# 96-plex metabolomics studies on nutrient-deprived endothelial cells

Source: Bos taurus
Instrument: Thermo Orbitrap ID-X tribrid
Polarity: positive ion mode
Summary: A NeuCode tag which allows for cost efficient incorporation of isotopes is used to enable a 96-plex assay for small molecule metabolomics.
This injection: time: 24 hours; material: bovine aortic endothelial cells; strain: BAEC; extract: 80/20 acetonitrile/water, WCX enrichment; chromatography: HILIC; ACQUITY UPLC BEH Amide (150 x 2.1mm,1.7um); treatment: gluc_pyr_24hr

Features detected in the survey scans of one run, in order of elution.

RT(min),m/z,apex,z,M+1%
1.92,311.147,2.3e5,1,15
1.97,308.315,1.4e5,1,12
2.04,316.212,1.4e5,1,16
2.08,314.183,2.0e5,1,13
2.21,315.166,1.1e5,1,29
2.24,313.162,9.7e4,-,-
2.47,312.041,1.3e5,1,9
2.56,318.316,2.6e5,1,23
2.64,313.322,2.5e5,1,22
2.77,309.240,1.0e5,-,-
2.80,309.224,7.6e5,-,-
2.80,308.221,3.6e5,-,-
2.86,309.246,2.8e5,1,5
2.86,309.327,1.9e5,1,22
2.86,310.249,1.1e5,-,-
2.86,311.252,1.1e5,1,11
2.93,252.020,1.9e5,-,-
2.94,313.322,1.3e5,-,-
3.00,314.342,3.3e5,1,22
3.10,293.308,2.5e5,-,-
3.10,286.274,2.2e5,1,18
3.11,255.277,1.4e5,-,-
3.18,286.311,1.9e5,1,21
3.20,312.363,6.9e5,1,25
3.26,284.332,2.0e5,1,20
3.32,256.177,2.5e5,-,-
3.37,252.020,1.2e5,-,-
3.39,314.242,2.6e5,-,-
3.41,293.335,1.7e5,-,-
3.41,284.332,1.6e5,1,21
3.42,252.208,6.0e5,1,16
3.42,255.224,1.1e5,1,9
3.44,317.325,1.1e5,-,-
3.44,314.286,1.1e5,-,-
3.45,259.283,2.3e5,-,-
3.46,316.321,5.7e5,-,-
3.46,292.093,1.8e5,-,-
3.47,252.020,2.0e5,-,-
3.49,318.244,6.6e5,1,32
3.49,319.250,4.5e5,-,-
3.49,317.238,4.4e5,-,-
3.49,318.242,3.4e5,1,4
3.49,319.245,2.3e5,-,-
3.49,316.229,2.0e5,-,-
3.49,315.226,1.4e5,-,-
3.49,314.137,1.3e5,-,-
3.49,317.325,1.1e5,-,-
3.49,317.236,1.0e5,-,-
3.49,282.299,2.9e5,1,12
3.50,257.259,4.3e5,1,17
3.52,288.306,1.2e5,-,-
3.58,257.180,6.5e5,-,-
3.59,318.338,5.1e5,-,-
3.60,292.230,1.4e5,1,12
3.60,290.218,1.3e5,1,5
3.60,282.335,1.1e5,-,-
3.60,258.166,1.2e5,2,29
3.60,257.663,1.0e5,1,28
3.60,257.174,9.8e4,1,12
3.62,315.289,6.2e5,-,-
3.62,309.327,4.4e5,-,-
3.62,317.333,4.2e5,1,36
3.62,317.335,3.9e5,-,-
3.62,316.336,1.3e5,-,-
3.62,317.342,1.1e5,1,21
3.62,293.297,1.1e5,-,-
3.65,313.224,1.9e5,1,15
3.65,310.330,1.1e5,-,-
3.65,316.292,1.0e5,-,-
3.65,282.335,3.3e5,1,10
3.67,308.236,2.1e5,-,-
3.67,319.250,9.8e4,-,-
3.67,291.243,1.0e5,1,24
3.68,249.197,3.1e5,-,-
3.68,250.292,1.3e5,-,-
3.68,259.275,1.1e5,-,-
3.70,318.245,2.2e5,-,-
3.70,317.238,1.4e5,-,-
3.70,292.202,1.5e5,-,-
3.73,319.271,3.1e5,-,-
3.73,309.221,1.3e5,1,18
3.73,292.323,2.3e5,-,-
3.73,249.200,5.1e5,1,9
3.73,255.226,1.0e5,-,-
3.75,308.247,3.8e5,-,-
3.75,315.356,1.5e5,-,-
3.75,285.334,1.7e5,-,-
3.76,255.696,4.0e5,-,-
3.76,258.271,2.7e5,-,-
3.76,255.181,1.4e5,1,19
3.76,251.209,9.7e4,-,-
3.78,292.296,1.7e5,-,-
3.78,288.349,1.7e5,-,-
3.78,292.232,1.6e5,-,-
3.79,258.353,4.0e5,-,-
3.79,250.206,2.7e5,-,-
3.80,311.233,1.6e5,-,-
3.81,258.344,4.9e5,1,9
3.81,253.216,1.9e5,1,14
3.81,255.226,1.6e5,1,19
3.81,257.337,1.1e5,-,-
3.81,257.340,1.0e5,-,-
3.83,310.230,6.1e5,-,-
3.83,318.339,4.2e5,1,12
3.83,318.336,1.4e5,1,36
3.83,285.333,1.9e5,-,-
3.84,254.175,4.8e5,-,-
3.84,248.284,4.5e5,-,-
3.84,249.287,3.9e5,-,-
3.84,258.354,3.4e5,-,-
3.84,248.286,3.4e5,-,-
3.84,259.277,2.8e5,-,-
3.84,251.212,2.7e5,1,13
3.84,254.690,2.3e5,-,-
3.84,256.332,1.1e5,-,-
3.84,259.280,1.0e5,-,-
3.84,251.215,9.9e4,-,-
3.86,286.340,2.2e5,-,-
3.86,286.297,1.1e5,-,-
3.86,257.265,2.6e5,-,-
3.86,258.272,2.4e5,-,-
3.86,256.261,1.1e5,-,-
3.88,289.298,2.4e5,1,9
3.88,284.327,2.4e5,-,-
3.88,287.346,1.9e5,-,-
3.88,290.292,1.7e5,1,20
3.88,288.295,1.0e5,-,-
3.89,253.684,4.0e5,-,-
4.08,289.295,3.4e5,-,-
4.08,286.283,1.9e5,-,-
4.08,293.330,1.9e5,-,-
4.08,291.318,1.8e5,-,-
4.08,290.300,1.5e5,-,-
4.08,293.302,1.2e5,-,-
4.08,288.199,1.1e5,-,-
4.08,292.314,1.1e5,1,27
4.08,249.266,5.6e5,-,-
4.08,251.276,4.7e5,-,-
4.08,257.344,3.0e5,-,-
4.08,249.246,2.3e5,-,-
4.08,254.299,1.7e5,-,-
4.08,253.293,1.2e5,-,-
4.08,258.317,1.2e5,-,-
4.08,255.240,1.1e5,-,-
4.09,223.276,2.5e5,-,-
4.09,221.337,1.5e5,-,-
4.09,231.252,9.7e4,-,-
4.11,291.328,4.3e5,-,-
4.11,293.333,3.1e5,-,-
4.11,292.331,2.6e5,-,-
4.11,288.289,2.1e5,-,-
4.11,291.323,1.5e5,-,-
4.12,222.266,1.5e5,-,-
4.12,221.325,1.4e5,-,-
4.12,230.239,1.2e5,-,-
4.13,293.340,5.1e5,-,-
4.13,291.334,2.2e5,-,-
4.13,292.337,1.5e5,-,-
4.13,293.302,1.1e5,-,-
4.13,250.240,9.3e5,1,23
4.13,254.248,2.8e5,1,25
4.13,252.285,1.5e5,-,-
4.13,258.348,1.0e5,-,-
4.14,224.279,4.5e5,1,8
4.14,231.246,1.6e5,-,-
4.14,222.272,1.5e5,-,-
4.14,229.233,1.3e5,-,-
4.14,227.114,1.1e5,1,12
4.16,291.320,3.2e5,-,-
4.16,293.335,1.8e5,-,-
4.16,290.314,1.4e5,-,-
4.16,290.302,1.1e5,-,-
4.16,292.315,1.0e5,-,-
4.16,259.344,4.4e5,-,-
4.16,252.249,3.2e5,-,-
4.16,256.329,3.0e5,-,-
4.17,231.292,3.6e5,-,-
4.17,223.279,1.1e5,-,-
4.19,290.317,1.8e5,-,-
4.19,258.339,2.8e5,-,-
4.19,227.298,7.8e5,1,8
4.19,224.288,3.7e5,1,9
4.19,224.285,9.8e4,-,-
4.21,291.261,2.3e5,-,-
4.21,289.295,2.1e5,-,-
4.21,287.300,1.1e5,-,-
4.24,290.255,1.7e5,-,-
4.24,288.311,1.0e5,-,-
4.24,252.322,4.8e5,-,-
4.24,257.332,1.2e5,-,-
4.26,254.316,2.2e5,-,-
4.27,223.177,3.1e5,2,24
4.29,284.286,3.1e5,-,-
4.29,255.190,1.6e5,-,-
4.30,221.667,3.6e5,-,-
4.32,290.330,2.0e5,-,-
4.32,291.263,1.0e5,-,-
4.32,259.350,2.6e5,-,-
4.32,255.323,2.5e5,-,-
4.32,254.687,1.7e5,-,-
4.32,254.248,1.1e5,-,-
4.34,249.296,1.6e5,-,-
4.34,248.291,1.1e5,-,-
4.35,228.657,3.2e5,-,-
4.37,286.305,4.1e5,-,-
4.37,252.315,9.0e5,-,-
4.37,253.684,8.1e5,2,19
4.37,251.311,5.0e5,-,-
4.37,255.190,2.3e5,-,-
4.39,287.302,3.7e5,-,-
4.39,283.283,1.7e5,-,-
4.39,256.699,2.6e5,-,-
4.39,256.197,2.0e5,-,-
4.39,256.194,1.2e5,-,-
4.40,230.175,1.5e5,1,5
4.42,254.690,5.8e5,-,-
4.42,251.309,2.9e5,-,-
4.43,230.683,1.5e5,-,-
4.43,228.666,1.1e5,2,21
4.45,285.283,3.0e5,-,-
4.45,255.693,9.5e5,-,-
4.45,257.345,6.9e5,-,-
4.45,259.344,3.8e5,-,-
4.45,251.276,1.0e5,-,-
4.45,230.668,3.7e5,-,-
4.45,231.292,3.2e5,-,-
4.45,230.678,1.8e5,-,-
4.47,286.304,4.8e5,-,-
4.47,284.286,4.7e5,-,-
4.47,255.191,2.0e5,-,-
4.47,252.319,1.1e5,-,-
4.50,249.284,7.6e5,-,-
4.50,253.319,3.4e5,-,-
4.50,256.702,3.3e5,-,-
4.50,250.312,2.6e5,-,-
4.50,250.299,1.7e5,-,-
4.50,248.300,1.3e5,-,-
4.51,230.175,1.9e5,-,-
4.52,251.318,9.3e5,-,-
4.52,250.315,6.2e5,-,-
4.52,248.291,6.1e5,-,-
4.52,256.699,5.5e5,-,-
4.52,250.302,5.0e5,-,-
4.52,248.303,3.7e5,-,-
4.52,250.319,3.2e5,-,-
4.52,253.312,2.1e5,-,-
4.55,283.277,8.6e5,-,-
4.55,286.305,6.0e5,-,-
4.55,288.311,3.4e5,-,-
4.55,286.341,2.3e5,-,-
4.55,288.308,1.5e5,-,-
4.55,289.231,1.2e5,-,-
4.55,253.334,9.6e5,-,-
4.55,253.338,7.1e5,-,-
4.55,253.331,5.1e5,-,-
4.55,253.315,4.0e5,-,-
4.55,257.337,3.6e5,-,-
4.55,252.313,3.2e5,-,-
4.55,252.328,2.6e5,-,-
4.55,255.249,2.3e5,-,-
4.55,255.297,1.8e5,-,-
4.56,231.220,7.7e5,-,-
4.56,230.213,5.9e5,1,9
4.58,292.232,6.0e5,1,7
4.58,293.239,3.3e5,-,-
4.58,282.280,3.2e5,-,-
4.58,292.260,2.6e5,-,-
4.58,284.280,2.2e5,-,-
4.58,285.339,1.0e5,-,-
4.58,257.706,3.8e5,-,-
4.58,252.306,3.6e5,-,-
4.58,259.270,3.6e5,-,-
4.58,255.245,1.4e5,-,-
4.58,257.262,1.2e5,-,-
4.59,229.160,2.0e5,1,5
4.60,285.283,3.9e5,-,-
4.60,293.259,1.8e5,-,-
4.60,289.364,1.6e5,-,-
4.60,288.358,1.4e5,-,-
4.60,286.345,1.3e5,1,12
4.60,287.351,1.3e5,1,18
4.61,229.233,3.0e5,1,4
4.61,228.227,3.0e5,1,17
4.61,230.678,2.0e5,-,-
4.61,227.139,1.9e5,-,-
4.63,287.357,1.2e5,-,-
4.63,287.308,1.1e5,-,-
4.63,290.370,1.0e5,1,19
4.63,288.363,9.7e4,-,-
4.72,259.270,3.9e5,-,-
4.72,258.275,1.5e5,-,-
4.72,229.264,4.7e5,-,-
4.72,231.276,4.2e5,-,-
4.72,230.270,4.0e5,-,-
4.72,230.239,3.3e5,1,17
4.72,226.289,1.8e5,-,-
4.72,227.218,1.2e5,-,-
4.72,229.281,1.2e5,-,-
4.72,230.246,9.9e4,-,-
4.73,235.272,7.2e5,1,14
4.73,243.316,6.9e5,-,-
4.73,235.284,6.3e5,-,-
4.73,241.306,6.2e5,-,-
4.73,237.332,4.8e5,-,-
4.73,239.309,3.5e5,-,-
4.73,243.319,3.0e5,-,-
4.73,237.300,2.9e5,-,-
4.73,239.297,2.7e5,-,-
4.73,237.323,2.7e5,-,-
4.73,238.297,2.1e5,-,-
4.73,244.254,1.4e5,-,-
4.73,243.324,1.4e5,-,-
4.73,245.261,1.4e5,-,-
4.75,255.249,6.8e5,-,-
4.75,257.334,4.4e5,-,-
4.75,254.243,4.3e5,-,-
4.75,256.258,3.5e5,-,-
4.75,256.309,3.4e5,-,-
4.75,257.261,3.2e5,-,-
4.75,257.315,2.7e5,-,-
4.75,259.175,2.4e5,-,-
4.75,249.262,2.3e5,-,-
4.75,250.200,1.5e5,-,-
4.75,255.269,1.5e5,-,-
4.75,258.272,1.1e5,-,-
4.75,257.277,1.0e5,-,-
4.75,252.290,9.8e4,-,-
4.75,230.683,5.7e5,-,-
4.75,230.170,4.6e5,-,-
4.75,228.666,4.4e5,-,-
4.75,228.158,2.9e5,-,-
4.75,227.294,2.5e5,-,-
4.75,230.242,2.4e5,-,-
4.75,229.237,2.3e5,-,-
4.75,229.275,2.1e5,-,-
4.75,228.155,2.0e5,-,-
4.75,223.267,1.9e5,1,26
4.75,225.286,1.9e5,1,27
4.75,226.289,1.9e5,-,-
4.75,224.249,1.6e5,-,-
4.75,231.225,1.5e5,-,-
4.75,231.174,1.5e5,-,-
4.75,227.254,1.4e5,-,-
4.75,230.677,1.4e5,-,-
4.75,223.256,1.3e5,-,-
4.75,227.292,1.3e5,-,-
4.75,221.258,1.2e5,-,-
4.75,223.192,1.1e5,-,-
4.75,226.261,1.1e5,-,-
4.76,241.230,2.0e5,-,-
4.76,242.242,1.8e5,-,-
4.76,243.249,1.7e5,-,-
4.76,239.218,1.6e5,-,-
4.76,237.205,1.6e5,-,-
4.76,235.254,1.5e5,-,-
4.76,245.264,1.3e5,-,-
4.76,240.690,1.1e5,-,-
4.76,243.258,1.1e5,-,-
4.76,237.287,1.0e5,-,-
4.78,258.340,8.1e5,-,-
4.78,249.196,7.7e5,-,-
4.78,252.266,5.9e5,-,-
4.78,255.696,5.4e5,2,29
4.78,254.246,3.3e5,-,-
4.78,256.702,2.9e5,2,19
4.78,255.693,2.9e5,2,29
4.78,256.699,2.8e5,-,-
4.78,257.706,2.2e5,-,-
4.78,252.301,1.7e5,-,-
4.78,257.174,1.5e5,-,-
4.78,255.306,1.4e5,-,-
4.78,258.277,1.3e5,-,-
4.78,258.269,1.2e5,-,-
4.78,252.248,1.1e5,-,-
4.78,250.296,9.8e4,-,-
4.78,228.666,7.5e5,2,27
4.78,230.678,6.9e5,1,4
4.78,226.138,2.8e5,1,17
4.78,227.260,2.0e5,-,-
4.78,225.250,1.9e5,-,-
4.78,229.663,1.9e5,-,-
4.78,231.184,1.6e5,2,17
4.78,230.672,1.6e5,2,44
4.78,242.161,4.6e5,-,-
4.78,242.150,2.9e5,-,-
4.78,243.232,1.5e5,-,-
4.78,240.292,1.5e5,-,-
4.78,244.227,1.3e5,-,-
4.78,245.270,1.1e5,-,-
4.80,252.179,4.9e5,-,-
4.80,255.251,4.1e5,-,-
4.80,253.689,3.1e5,-,-
4.80,250.670,1.9e5,-,-
4.80,257.257,1.9e5,-,-
4.80,259.277,1.6e5,-,-
4.80,255.296,1.4e5,-,-
4.80,249.271,1.4e5,-,-
4.80,258.312,1.2e5,-,-
4.80,257.344,1.2e5,-,-
4.80,253.234,9.6e4,-,-
